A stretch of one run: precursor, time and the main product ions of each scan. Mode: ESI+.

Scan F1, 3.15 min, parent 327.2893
95.0894 : 13; 97.1025 : 46; 98.9848 : 337; 174.9935 : 101; 215.0234 : 68; 233.0292 : 20; 250.9950 : 112; 251.0093 : 84; 327.2896 : 999

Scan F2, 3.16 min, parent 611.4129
57.0724 : 15; 89.0687 : 8; 147.0848 : 11; 165.1081 : 11; 191.1066 : 19; 193.1245 : 47; 211.1326 : 19; 219.1711 : 20; 277.2260 : 15; 356.0722 : 8; 367.7276 : 26; 546.8425 : 120; 551.4093 : 31; 611.4172 : 999

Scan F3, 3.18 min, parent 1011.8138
309.2093 : 88; 383.2493 : 25; 635.4977 : 36; 667.5193 : 999; 727.5427 : 131; 1011.8106 : 827

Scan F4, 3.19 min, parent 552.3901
87.0500 : 26; 89.0604 : 50; 100.1155 : 9; 119.0480 : 10; 121.0685 : 20; 133.0852 : 26; 165.0841 : 12; 175.0929 : 36; 177.1073 : 24; 209.1157 : 40; 233.1919 : 63; 235.1307 : 28; 277.2196 : 122; 444.3241 : 77; 487.7995 : 81; 488.3514 : 81; 532.3964 : 21; 543.8557 : 64; 543.8836 : 86; 552.3927 : 999

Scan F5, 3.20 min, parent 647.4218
57.0723 : 16; 87.0466 : 7; 89.0608 : 8; 103.0403 : 6; 121.0660 : 17; 133.0848 : 13; 135.0812 : 7; 147.0793 : 15; 165.0903 : 15; 177.0901 : 6; 177.1142 : 9; 191.0902 : 7; 205.0741 : 6; 209.1173 : 8; 233.1903 : 35; 235.1178 : 11; 249.0962 : 8; 277.2157 : 55; 321.2461 : 8; 381.7378 : 10; 403.7460 : 9; 425.7652 : 6; 469.7917 : 6; 526.7796 : 10; 582.8442 : 16; 638.9482 : 8; 645.3416 : 8; 647.4244 : 999

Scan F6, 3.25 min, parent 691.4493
57.0717 : 6; 89.0612 : 6; 121.0645 : 11; 138.0598 : 6; 165.0927 : 17; 175.0992 : 11; 177.1105 : 32; 191.1048 : 12; 191.1194 : 6; 209.1206 : 9; 233.1877 : 28; 235.1317 : 10; 239.1077 : 8; 259.2027 : 22; 265.1223 : 7; 277.2178 : 43; 347.6900 : 12; 359.7236 : 10; 381.7433 : 6; 403.7486 : 39; 427.3070 : 7; 448.2650 : 8; 560.4072 : 20; 561.3896 : 14; 674.5032 : 8; 674.5252 : 22; 682.9819 : 41; 691.4485 : 999

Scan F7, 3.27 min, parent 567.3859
57.0730 : 67; 121.0715 : 157; 558.9000 : 84; 567.3813 : 999

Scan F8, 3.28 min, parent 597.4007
203.1455 : 42; 219.1743 : 999; 580.3723 : 51; 597.4036 : 542

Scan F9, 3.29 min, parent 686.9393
57.0705 : 86; 121.0666 : 140; 133.0856 : 59; 147.0774 : 31; 165.0930 : 98; 166.0951 : 98; 221.1331 : 113; 233.1915 : 349; 234.1911 : 311; 235.2020 : 78; 277.2174 : 339; 397.2540 : 101; 565.8217 : 121; 686.9312 : 999

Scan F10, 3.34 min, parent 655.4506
582.2512 : 34; 582.2854 : 23; 638.3130 : 999; 655.4525 : 271

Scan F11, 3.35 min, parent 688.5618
89.0607 : 41; 121.0646 : 32; 133.0860 : 122; 147.0804 : 22; 149.0962 : 21; 165.0907 : 55; 177.1125 : 96; 209.1168 : 42; 221.1387 : 36; 233.1901 : 33; 259.2055 : 27; 265.1636 : 23; 277.2169 : 159; 321.2426 : 58; 359.2070 : 27; 389.3423 : 101; 403.2309 : 28; 447.2595 : 295; 471.3317 : 22; 515.3596 : 35; 559.3842 : 999; 671.5096 : 628; 686.3424 : 26

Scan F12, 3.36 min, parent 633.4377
57.0720 : 25; 87.0426 : 10; 89.0627 : 16; 121.0629 : 12; 121.0693 : 9; 147.0732 : 15; 163.1120 : 14; 179.1073 : 7; 209.1215 : 24; 221.1429 : 17; 233.1847 : 45; 277.2002 : 19; 277.2072 : 21; 277.2225 : 14; 568.8592 : 20; 624.9363 : 21; 633.4391 : 999

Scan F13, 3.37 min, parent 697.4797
393.0818 : 39; 533.3867 : 68; 637.3027 : 999; 637.3378 : 49; 637.3536 : 37; 697.4866 : 420

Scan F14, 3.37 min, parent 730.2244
59.0640 : 211; 277.2049 : 916; 329.1696 : 999

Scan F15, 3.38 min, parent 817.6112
102.1284 : 999

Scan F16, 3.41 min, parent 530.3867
121.0648 : 113; 133.0863 : 30; 273.2203 : 128; 315.1810 : 91; 400.3075 : 309; 521.8698 : 176; 530.3865 : 999

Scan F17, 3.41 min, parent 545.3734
57.0709 : 65; 121.0634 : 61; 133.0831 : 25; 165.0902 : 37; 209.1175 : 31; 480.8443 : 31; 536.8634 : 17; 545.3740 : 999

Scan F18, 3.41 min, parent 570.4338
57.0714 : 14; 119.0517 : 10; 121.0651 : 36; 133.0627 : 5; 147.0628 : 11; 147.0794 : 11; 163.1050 : 6; 165.0924 : 21; 183.1000 : 16; 223.0934 : 49; 233.1941 : 22; 267.1277 : 23; 278.2187 : 16; 311.1501 : 78; 329.1618 : 268; 423.2746 : 130; 441.2853 : 142; 535.4103 : 49; 570.4338 : 999

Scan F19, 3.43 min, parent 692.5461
89.0583 : 11; 121.0615 : 7; 134.0861 : 7; 165.1065 : 6; 177.1152 : 13; 222.1387 : 7; 235.2007 : 13; 262.2219 : 5; 277.2206 : 31; 278.2143 : 16; 321.2418 : 6; 363.2214 : 6; 391.3618 : 26; 448.2813 : 10; 449.2616 : 18; 450.2636 : 26; 450.2812 : 7; 451.2704 : 24; 560.4154 : 5; 561.3714 : 5; 561.3993 : 14; 562.3953 : 99; 563.3735 : 15; 563.4036 : 49; 674.5121 : 6; 675.5145 : 80; 675.5463 : 6; 692.5443 : 999

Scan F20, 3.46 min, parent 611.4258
57.0763 : 13; 59.0665 : 27; 89.0575 : 6; 119.0827 : 19; 121.0676 : 47; 177.1153 : 17; 233.1880 : 20; 277.2114 : 118; 299.1779 : 38; 321.2455 : 8; 355.0641 : 8; 546.8505 : 20; 611.4282 : 999

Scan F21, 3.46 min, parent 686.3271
59.0633 : 56; 515.3491 : 499; 515.3676 : 999; 559.3811 : 347

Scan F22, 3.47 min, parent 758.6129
88.1124 : 58; 132.1325 : 6; 132.1428 : 10; 184.0696 : 23; 291.2192 : 13; 758.6140 : 999

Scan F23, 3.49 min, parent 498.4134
57.0712 : 13; 121.0610 : 37; 121.0703 : 29; 133.0859 : 71; 165.0928 : 183; 183.1062 : 24; 257.1414 : 42; 263.1992 : 14; 271.1575 : 574; 327.2192 : 95; 369.2638 : 303; 369.2887 : 101; 383.2855 : 172; 425.3244 : 36; 481.3820 : 170; 481.3938 : 56; 481.4064 : 106; 498.4172 : 999

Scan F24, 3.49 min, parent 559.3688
57.0756 : 35; 89.0617 : 15; 103.0417 : 10; 121.0643 : 17; 131.0705 : 9; 133.0855 : 18; 135.0786 : 18; 147.0808 : 32; 165.0883 : 17; 165.0997 : 14; 177.0850 : 9; 177.1097 : 14; 177.1233 : 12; 179.1051 : 15; 209.1190 : 12; 223.0941 : 17; 233.1859 : 62; 255.1637 : 22; 277.2138 : 20; 291.1013 : 9; 321.2329 : 15; 335.2180 : 15; 369.1544 : 11; 393.2249 : 11; 438.7323 : 28; 494.7916 : 22; 511.3157 : 13; 559.3726 : 999

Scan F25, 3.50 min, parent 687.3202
87.0436 : 66; 259.2256 : 115; 277.2125 : 79; 403.2319 : 191; 447.2596 : 452; 515.3634 : 104; 559.3826 : 999; 671.5001 : 215; 671.5302 : 237

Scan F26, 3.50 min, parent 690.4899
89.0613 : 47; 121.0661 : 30; 133.0856 : 106; 134.0897 : 33; 165.0919 : 49; 177.1127 : 72; 178.1181 : 33; 209.1174 : 36; 277.2174 : 94; 278.2208 : 90; 279.2222 : 34; 321.2413 : 32; 389.3438 : 38; 390.3488 : 41; 391.3496 : 29; 447.2554 : 91; 448.2628 : 188; 449.2656 : 134; 559.3787 : 114; 560.3869 : 496; 561.3902 : 999; 672.5137 : 212; 673.5149 : 800; 688.3247 : 32

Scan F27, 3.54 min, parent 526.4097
57.0740 : 13; 103.0392 : 23; 119.0475 : 15; 121.0648 : 56; 165.0954 : 34; 267.1234 : 247; 285.1322 : 159; 379.2498 : 364; 397.2697 : 89; 526.4133 : 999

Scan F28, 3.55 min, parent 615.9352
100.1115 : 999; 103.0399 : 231; 121.0661 : 84; 133.0904 : 175; 166.0929 : 392; 209.1105 : 220; 277.2173 : 759; 373.1705 : 294; 373.1883 : 147; 374.1855 : 294; 486.3157 : 670

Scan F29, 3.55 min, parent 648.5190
89.0593 : 8; 133.0874 : 8; 134.0874 : 11; 135.0797 : 6; 135.1007 : 14; 149.0938 : 12; 167.0948 : 13; 177.1095 : 5; 177.1183 : 15; 179.1114 : 9; 209.1285 : 17; 277.2164 : 6; 278.2225 : 6; 280.2217 : 11; 291.2588 : 7; 322.2530 : 7; 404.2380 : 8; 405.2402 : 33; 406.2288 : 28; 406.2507 : 42; 407.2360 : 41; 517.3712 : 43; 518.3683 : 110; 519.3692 : 143; 631.4980 : 141; 648.5197 : 999

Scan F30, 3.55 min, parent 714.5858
88.1130 : 114; 132.1398 : 9; 165.0934 : 9; 665.4422 : 9; 714.5887 : 999

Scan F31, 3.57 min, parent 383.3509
109.1057 : 738; 130.9366 : 629; 165.0900 : 202; 271.1484 : 388; 365.3495 : 150; 383.3524 : 999

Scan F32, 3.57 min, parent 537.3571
57.0713 : 27; 87.0457 : 6; 121.0659 : 20; 133.0804 : 12; 135.0820 : 10; 147.0754 : 8; 149.0953 : 8; 233.1871 : 53; 277.2195 : 40; 335.2289 : 11; 356.2798 : 12; 413.1862 : 8; 472.7805 : 27; 537.3535 : 999

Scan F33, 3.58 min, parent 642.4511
59.0609 : 202; 60.0812 : 76; 155.1398 : 204; 471.3177 : 71; 471.3431 : 214; 642.4592 : 999

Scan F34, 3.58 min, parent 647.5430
89.0617 : 52; 121.0636 : 62; 133.0863 : 113; 134.0905 : 42; 135.0934 : 37; 166.0964 : 43; 178.1160 : 60; 179.1139 : 47; 209.1161 : 61; 210.1289 : 47; 234.1886 : 37; 255.1450 : 54; 277.2168 : 75; 322.2487 : 39; 323.2460 : 41; 360.2109 : 41; 390.3536 : 64; 403.2279 : 35; 404.2381 : 57; 405.2375 : 279; 406.2377 : 156; 500.3478 : 45; 516.3572 : 83; 516.3826 : 37; 517.3682 : 640; 518.3635 : 999; 629.4918 : 63; 630.4950 : 698

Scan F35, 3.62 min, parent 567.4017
121.0683 : 10; 131.0712 : 16; 133.0846 : 5; 165.0847 : 24; 165.0974 : 12; 175.0936 : 12; 177.1146 : 25; 177.1221 : 31; 191.1136 : 13; 209.1145 : 14; 233.1916 : 57; 277.2114 : 51; 321.2413 : 34; 567.4030 : 999

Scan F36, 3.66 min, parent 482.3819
165.0854 : 37; 241.1041 : 223; 335.2145 : 210; 482.3808 : 999

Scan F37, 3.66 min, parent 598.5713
59.0631 : 99; 60.0859 : 28; 89.0594 : 45; 405.3718 : 999; 429.3733 : 123; 447.3781 : 101; 545.3725 : 56; 545.3875 : 125; 583.4581 : 58; 596.5834 : 29

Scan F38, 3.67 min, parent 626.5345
88.1126 : 194; 626.5354 : 999

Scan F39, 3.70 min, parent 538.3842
57.0710 : 99; 147.0827 : 79; 175.0957 : 346; 233.1888 : 999; 277.2099 : 436; 289.2162 : 222

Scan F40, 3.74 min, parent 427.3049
89.0600 : 44; 121.0639 : 302; 133.0851 : 162; 209.1191 : 68; 315.1765 : 999

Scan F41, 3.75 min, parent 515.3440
57.0738 : 19; 121.0664 : 81; 122.0670 : 27; 165.0850 : 122; 271.1596 : 61; 272.1586 : 152; 273.1570 : 282; 274.1610 : 31; 277.2091 : 82; 384.2853 : 193; 385.2765 : 169; 385.2965 : 72; 386.2883 : 169; 386.3063 : 24; 498.4121 : 165; 515.3489 : 999

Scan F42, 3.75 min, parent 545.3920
57.0733 : 17; 113.1339 : 23; 121.0636 : 50; 147.0778 : 9; 149.0977 : 9; 165.0920 : 43; 191.1073 : 11; 221.1331 : 17; 233.1999 : 52; 235.1353 : 6; 275.2328 : 6; 277.2191 : 54; 319.2239 : 20; 321.2457 : 34; 545.3917 : 999

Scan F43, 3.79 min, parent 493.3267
493.2224 : 32; 493.3183 : 999

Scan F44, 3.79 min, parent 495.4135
57.0700 : 44; 165.0866 : 115; 271.1507 : 457; 383.2783 : 999; 413.2558 : 304

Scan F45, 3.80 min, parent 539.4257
131.0714 : 215; 135.0807 : 872; 315.1846 : 999; 427.3074 : 581

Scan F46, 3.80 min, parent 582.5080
88.0786 : 25; 88.1128 : 352; 582.5095 : 999

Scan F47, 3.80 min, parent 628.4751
73.0302 : 5; 89.0601 : 5; 121.0630 : 10; 133.0868 : 13; 165.0907 : 20; 177.1111 : 10; 209.1171 : 12; 253.1415 : 6; 271.1543 : 6; 277.2158 : 17; 315.1805 : 5; 359.2065 : 127; 387.2027 : 8; 471.3309 : 103; 499.3241 : 10; 628.4781 : 999

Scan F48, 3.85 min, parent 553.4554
59.0631 : 77; 221.1476 : 12; 553.4592 : 999

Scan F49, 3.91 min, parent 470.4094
57.0697 : 17; 89.0606 : 13; 90.0593 : 24; 121.0668 : 63; 122.0705 : 42; 123.0685 : 26; 133.0859 : 10; 134.0871 : 10; 148.0827 : 14; 165.0909 : 68; 166.0912 : 44; 167.0871 : 7; 167.0999 : 7; 209.1193 : 12; 227.1261 : 208; 228.1307 : 323; 228.1519 : 13; 229.1351 : 259; 340.2389 : 8; 340.2619 : 76; 341.2555 : 141; 470.4105 : 999

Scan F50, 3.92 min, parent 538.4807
88.0761 : 785; 88.1132 : 999

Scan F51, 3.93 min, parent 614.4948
57.0695 : 8; 89.0616 : 7; 121.0623 : 31; 133.0852 : 45; 147.0792 : 18; 165.0881 : 82; 177.0908 : 20; 177.1157 : 108; 277.2212 : 34; 291.2333 : 61; 359.2136 : 179; 427.3055 : 21; 471.3298 : 160; 485.3439 : 200; 489.0640 : 11; 597.4732 : 201; 614.4987 : 999

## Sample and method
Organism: Rattus norvegicus
Treatment: rest (no exercise)
Material: isolated skeletal muscle mitochondria (gastrocnemius)
Strain: low capacity runner (LCR)
Method: positive mode
Dataset: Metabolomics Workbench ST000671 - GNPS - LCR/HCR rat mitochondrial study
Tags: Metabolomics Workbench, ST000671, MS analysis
